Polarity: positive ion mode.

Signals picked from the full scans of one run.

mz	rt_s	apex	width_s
140.993	625	1.2e1	10
112.090	625	5.6e0	5
677.378	625	1.2e1	7
159.966	626	1.5e1	15
144.982	626	6.1e0	4
368.144	626	2.3e1	6
114.967	627	8.1e0	2
335.254	627	3.3e1	5
261.225	627	3.1e1	7
143.961	627	2.1e1	14
285.625	627	3.0e0	5
497.312	628	3.0e1	6
140.963	628	8.2e0	7
142.994	628	8.1e0	6
135.118	628	6.1e0	5
661.388	628	3.0e0	5
169.980	628	1.6e1	3
147.973	628	5.1e0	6
335.262	629	3.1e1	6
184.988	630	2.6e1	10
367.641	630	1.9e1	7
100.012	630	1.1e1	5
659.366	630	3.1e1	7
695.402	630	2.8e1	6
139.988	630	2.4e1	6
696.393	630	9.1e0	9
571.239	630	7.1e0	4
115.969	631	1.6e1	4
157.000	631	9.1e0	3
568.230	631	8.1e0	5
125.961	631	5.1e0	6
154.991	631	1.7e1	6
165.989	632	9.1e0	4
114.016	632	5.1e0	3
355.300	632	5.1e0	5
130.008	632	6.4e0	4
185.991	632	6.1e0	6
116.970	633	3.0e0	4
139.991	633	3.4e1	5
469.317	633	3.0e0	4
